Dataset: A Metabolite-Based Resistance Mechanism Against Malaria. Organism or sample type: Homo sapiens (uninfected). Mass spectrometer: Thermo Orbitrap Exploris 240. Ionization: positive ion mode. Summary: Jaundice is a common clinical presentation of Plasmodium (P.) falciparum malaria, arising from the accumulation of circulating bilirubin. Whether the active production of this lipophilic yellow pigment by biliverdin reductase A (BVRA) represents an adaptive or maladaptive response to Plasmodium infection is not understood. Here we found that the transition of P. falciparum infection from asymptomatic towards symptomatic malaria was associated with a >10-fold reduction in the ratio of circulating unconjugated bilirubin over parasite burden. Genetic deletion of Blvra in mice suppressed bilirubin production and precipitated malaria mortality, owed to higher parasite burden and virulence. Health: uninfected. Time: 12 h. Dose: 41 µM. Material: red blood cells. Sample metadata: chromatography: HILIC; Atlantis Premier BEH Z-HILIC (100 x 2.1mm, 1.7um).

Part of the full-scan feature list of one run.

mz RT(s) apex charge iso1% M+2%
312.015 533 6.6e4 - - -
86.060 533 6.4e4 - - -
260.001 533 5.1e4 - - -
394.352 534 6.0e4 1 24 -
482.404 534 5.8e4 1 32 -
278.123 534 5.4e4 - - -
133.069 535 1.2e5 - - -
249.155 535 1.2e5 - - -
132.069 535 8.7e4 - - -
439.182 535 6.0e4 - - -
114.066 536 3.3e5 - - -
88.075 536 2.4e5 1 9 -
378.177 536 9.6e4 - - -
345.065 536 6.3e4 - - -
329.091 537 1.0e5 - - -
190.979 537 6.9e4 - - -
227.139 537 6.8e4 - - -
356.195 537 6.1e4 - - -
190.129 537 6.0e4 - - -
468.388 537 5.3e4 - - -
509.246 538 2.7e5 - - -
155.062 538 1.7e5 - - -
233.078 538 7.3e4 - - -
460.160 538 6.6e4 - - -
192.123 538 6.3e4 - - -
307.109 539 4.7e5 - - -
152.022 539 2.5e5 - - -
88.075 539 2.5e5 - - -
126.055 539 1.1e5 - - -
406.131 539 1.1e5 1 26 -
384.149 539 1.0e5 - - -
422.105 539 8.3e4 - - -
494.811 540 6.6e4 - - -
363.071 540 5.3e4 - - -
185.983 540 4.8e5 - - -
277.104 540 1.2e5 - - -
385.052 540 7.6e4 - - -
298.980 540 6.4e4 - - -
136.048 541 5.6e5 - - -
176.040 541 5.3e5 - - -
438.178 541 4.4e5 - - -
432.170 541 3.4e5 1 9 8
194.117 541 3.3e5 - - -
678.335 541 3.0e5 1 22 -
192.014 541 3.0e5 - - -
264.143 541 2.4e5 - - -
569.247 541 2.2e5 1 20 -
525.284 541 2.1e5 1 22 -
301.101 541 1.3e5 - - -
582.201 541 1.2e5 - - -
700.317 541 1.0e5 - - -
809.404 541 9.8e4 - - -
604.183 541 9.0e4 - - -
473.114 541 8.8e4 - - -
612.800 541 7.8e4 2 53 -
286.125 541 7.2e4 - - -
563.240 541 7.1e4 - - -
516.121 541 6.8e4 - - -
558.256 541 6.0e4 - - -
605.224 541 5.7e4 - - -
547.767 541 5.6e4 - - -
623.791 541 5.4e4 - - -
591.230 541 5.1e4 - - -
323.083 542 1.2e5 - - -
454.152 542 1.1e5 - - -
342.045 542 1.0e5 - - -
451.132 542 8.9e4 - - -
234.999 542 7.5e4 - - -
388.253 542 5.8e4 - - -
358.019 542 5.2e4 - - -
132.101 545 3.2e5 - - -
94.062 545 2.1e5 - - -
256.175 545 1.2e5 - - -
144.138 545 9.3e4 - - -
186.221 545 5.3e4 - - -
118.086 546 4.1e5 - - -
139.123 549 2.9e5 - - -
122.081 549 5.3e4 - - -
182.165 550 2.0e5 - - -
100.112 550 1.5e5 - - -
263.082 551 4.0e5 1 7 6
88.075 551 2.5e5 - - -
169.985 551 2.5e5 - - -
159.149 551 5.9e4 - - -
162.112 552 1.9e5 - - -
185.959 552 1.3e5 - - -
148.004 552 5.7e4 - - -
204.123 552 5.1e4 - - -
143.048 552 5.0e4 - - -
124.079 553 3.2e5 - - -
74.060 553 1.9e5 - - -
406.131 553 5.8e4 - - -
129.066 553 3.6e5 1 6 -
247.108 553 2.3e5 1 9 -
102.055 553 9.3e4 - - -
180.003 553 7.6e4 - - -
194.117 554 4.3e5 - - -
72.081 554 2.8e5 - - -
164.029 554 1.2e5 - - -
115.123 556 4.5e5 - - -
130.159 557 4.4e5 - - -
156.149 557 8.9e4 - - -
184.180 558 2.7e5 1 13 -
114.091 559 1.6e5 - - -
210.196 559 1.2e5 - - -
118.122 559 6.5e4 - - -
194.117 560 4.1e5 - - -
242.925 560 6.1e4 - - -
75.093 560 6.1e4 - - -
284.206 562 1.1e5 - - -
88.075 563 2.3e5 - - -
184.180 565 2.6e5 - - -
171.149 565 2.1e5 - - -
240.180 565 1.2e5 - - -
226.951 565 7.5e4 - - -
118.086 566 4.5e5 - - -
195.122 566 2.6e5 - - -
182.165 566 2.0e5 - - -
74.098 567 1.2e5 - - -
374.301 568 5.5e4 - - -
375.321 569 8.3e4 - - -
103.123 570 7.5e4 - - -
157.133 571 9.5e4 - - -
239.148 572 2.8e5 - - -
88.075 573 2.4e5 - - -
305.148 573 7.0e4 - - -
134.117 573 5.6e4 - - -
247.108 574 1.6e5 - - -
368.219 574 1.1e5 - - -
352.245 574 7.9e4 - - -
131.162 574 5.4e4 - - -
299.043 575 4.9e5 - - -
225.126 575 1.2e5 - - -
250.177 575 6.8e4 - - -
351.057 575 6.2e4 - - -
537.141 576 4.3e5 - - -
146.081 576 7.1e4 - - -
526.430 576 6.9e4 - - -
408.367 576 5.9e4 - - -
759.266 577 5.7e5 1 35 -
748.274 577 4.0e5 1 39 -
88.075 577 3.2e5 - - -
172.067 577 3.0e5 - - -
629.226 577 2.6e5 - - -
775.239 577 2.4e5 - - -
302.114 577 2.4e5 - - -
555.105 577 2.0e5 - - -
556.103 577 1.9e5 - - -
370.175 577 1.1e5 - - -
125.071 577 1.0e5 - - -
287.080 577 6.7e4 - - -
424.362 577 5.9e4 - - -
618.736 578 3.9e5 - - -
521.241 578 3.0e5 - - -
748.776 578 1.6e5 2 94 -
239.086 578 1.3e5 - - -
268.103 578 1.1e5 - - -
286.159 579 3.3e5 - - -
130.086 579 1.1e5 - - -
404.151 579 5.4e5 - - -
81.921 579 3.8e5 - - -
539.117 579 3.6e5 - - -
865.820 579 2.7e5 - - -
537.115 579 2.6e5 - - -
186.981 579 2.3e5 - - -
846.843 579 1.8e5 - - -
856.834 579 1.7e5 2 88 -
239.069 579 1.7e5 - - -
795.201 579 1.0e5 - - -
139.119 579 7.7e4 - - -
872.306 580 3.4e5 1 68 -
296.023 580 2.2e5 - - -
429.200 580 2.1e5 - - -
191.102 580 1.9e5 - - -
239.135 580 1.8e5 - - -
615.226 580 1.4e5 - - -
438.378 580 8.9e4 - - -
503.200 581 4.1e5 - - -
312.195 581 4.0e5 - - -
760.360 581 3.7e5 1 59 -
410.165 581 2.9e5 - - -
123.055 581 2.0e5 - - -
119.301 581 1.9e5 - - -
872.807 581 1.5e5 2 148 -
528.119 581 8.6e4 - - -
845.342 582 5.3e5 2 90 -
768.213 582 4.6e5 - - -
734.277 582 4.4e5 2 69 -
79.478 582 4.2e5 - - -
864.821 582 4.1e5 - - -
856.332 582 2.9e5 - - -
152.036 582 2.1e5 - - -
541.114 582 1.9e5 - - -
99.090 582 1.6e5 - - -
522.261 582 1.4e5 - - -
221.095 582 1.4e5 - - -
60.027 582 1.2e5 - - -
258.109 583 4.5e5 - - -
99.091 583 2.9e5 - - -
759.339 583 2.4e5 - - -
